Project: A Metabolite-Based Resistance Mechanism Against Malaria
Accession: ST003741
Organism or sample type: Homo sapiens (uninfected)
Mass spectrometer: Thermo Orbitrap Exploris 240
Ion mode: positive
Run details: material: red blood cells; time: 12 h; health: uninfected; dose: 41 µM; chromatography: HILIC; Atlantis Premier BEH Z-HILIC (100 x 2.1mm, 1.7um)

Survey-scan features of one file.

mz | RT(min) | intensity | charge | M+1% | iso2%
894.1130 | 11.81 | 7.1e4 | - | - | -
309.1288 | 11.81 | 6.9e4 | - | - | -
358.2464 | 11.82 | 4.6e5 | - | - | -
428.2860 | 11.82 | 2.7e5 | 1 | 20 | -
179.6269 | 11.82 | 1.5e5 | - | - | -
292.0958 | 11.82 | 1.4e5 | - | - | -
89.3129 | 11.82 | 7.6e4 | - | - | -
757.3500 | 11.82 | 6.6e4 | - | - | -
134.0445 | 11.84 | 6.3e5 | - | - | -
75.0997 | 11.84 | 5.1e5 | - | - | -
841.2216 | 11.84 | 3.1e5 | - | - | -
719.0821 | 11.84 | 2.9e5 | 1 | 25 | -
372.0391 | 11.84 | 1.1e5 | - | - | -
741.0640 | 11.84 | 7.7e4 | - | - | -
303.0675 | 11.84 | 7.6e4 | - | - | -
799.5798 | 11.84 | 7.5e4 | - | - | -
799.3164 | 11.84 | 6.5e4 | - | - | -
97.0267 | 11.84 | 6.3e4 | - | - | -
797.0529 | 11.85 | 1.6e5 | - | - | -
796.8946 | 11.85 | 1.1e5 | - | - | -
841.6129 | 11.85 | 9.7e4 | - | - | -
194.1172 | 11.87 | 4.1e5 | - | - | -
350.0510 | 11.87 | 1.5e5 | - | - | -
796.9466 | 11.87 | 1.1e5 | - | - | -
520.0379 | 11.87 | 7.3e4 | - | - | -
233.0666 | 11.87 | 6.5e4 | - | - | -
132.0765 | 11.87 | 6.4e4 | - | - | -
757.5015 | 11.87 | 6.3e4 | - | - | -
482.0911 | 11.88 | 5.4e5 | 1 | 14 | -
118.0860 | 11.88 | 4.7e5 | - | - | -
841.3882 | 11.88 | 1.6e5 | - | - | -
890.7643 | 11.88 | 1.5e5 | - | - | -
841.2773 | 11.88 | 1.5e5 | - | - | -
138.0580 | 11.88 | 1.3e5 | - | - | -
273.9879 | 11.90 | 1.0e5 | - | - | -
232.9614 | 11.90 | 8.4e4 | - | - | -
88.0391 | 11.90 | 7.9e4 | - | - | -
797.1581 | 11.91 | 9.9e4 | - | - | -
194.1172 | 11.93 | 4.1e5 | - | - | -
335.0634 | 11.93 | 1.4e5 | - | - | -
205.0816 | 11.93 | 7.4e4 | - | - | -
115.1228 | 11.95 | 3.5e5 | - | - | -
336.1397 | 11.95 | 1.8e5 | - | - | -
249.1078 | 11.96 | 1.4e5 | - | - | -
97.0758 | 11.96 | 8.6e4 | - | - | -
75.0996 | 12.01 | 5.2e5 | - | - | -
526.1050 | 12.07 | 7.7e4 | - | - | -
175.1438 | 12.08 | 5.9e5 | 1 | 9 | -
110.0711 | 12.08 | 2.4e5 | - | - | -
504.1231 | 12.08 | 1.7e5 | 1 | 18 | -
254.9934 | 12.08 | 1.1e5 | - | - | -
178.0584 | 12.10 | 2.8e5 | - | - | -
115.0878 | 12.10 | 2.2e5 | - | - | -
890.9408 | 12.10 | 1.2e5 | - | - | -
203.2227 | 12.10 | 1.2e5 | - | - | -
161.0933 | 12.10 | 9.8e4 | - | - | -
200.0403 | 12.10 | 9.3e4 | - | - | -
274.1030 | 12.10 | 8.9e4 | - | - | -
258.0016 | 12.10 | 8.7e4 | - | - | -
841.6122 | 12.10 | 7.5e4 | - | - | -
157.0736 | 12.10 | 6.7e4 | - | - | -
797.1064 | 12.12 | 1.6e5 | - | - | -
184.0786 | 12.12 | 9.2e4 | - | - | -
260.1965 | 12.13 | 7.5e4 | - | - | -
890.8821 | 12.15 | 1.8e5 | - | - | -
890.7054 | 12.16 | 1.7e5 | - | - | -
130.0860 | 12.18 | 2.0e5 | - | - | -
796.9475 | 12.18 | 1.1e5 | - | - | -
574.0937 | 12.21 | 1.0e5 | - | - | -
890.4696 | 12.22 | 7.6e4 | - | - | -
494.8108 | 12.24 | 7.3e4 | - | - | -
73.7909 | 12.25 | 9.1e4 | - | - | -
657.3733 | 12.29 | 8.0e4 | 2 | 83 | -
702.0713 | 12.29 | 7.7e4 | - | - | -
425.1960 | 12.29 | 6.7e4 | - | - | -
686.0972 | 12.30 | 4.2e5 | 1 | 24 | -
73.7910 | 12.30 | 2.1e5 | - | - | -
757.2009 | 12.30 | 9.8e4 | - | - | -
708.0791 | 12.30 | 9.2e4 | 1 | 30 | -
656.8818 | 12.30 | 7.1e4 | - | - | -
797.3695 | 12.32 | 8.3e4 | - | - | -
799.3690 | 12.32 | 7.1e4 | - | - | -
263.0523 | 12.33 | 1.1e5 | - | - | -
841.6112 | 12.33 | 1.1e5 | - | - | -
843.4991 | 12.33 | 7.1e4 | - | - | -
757.1503 | 12.33 | 6.8e4 | - | - | -
194.1172 | 12.35 | 3.6e5 | - | - | -
797.1590 | 12.35 | 1.8e5 | - | - | -
841.0553 | 12.35 | 1.0e5 | - | - | -
124.0584 | 12.38 | 6.6e4 | - | - | -
799.2111 | 12.39 | 6.5e4 | - | - | -
205.1544 | 12.41 | 1.1e5 | - | - | -
300.0621 | 12.41 | 7.6e4 | - | - | -
494.8109 | 12.44 | 8.0e4 | - | - | -
896.5251 | 12.44 | 6.5e4 | - | - | -
843.9450 | 12.47 | 7.2e4 | - | - | -
841.4446 | 12.55 | 1.6e5 | - | - | -
274.1030 | 12.56 | 7.8e4 | - | - | -
191.0659 | 12.58 | 6.3e4 | - | - | -
843.6667 | 12.66 | 7.2e4 | - | - | -
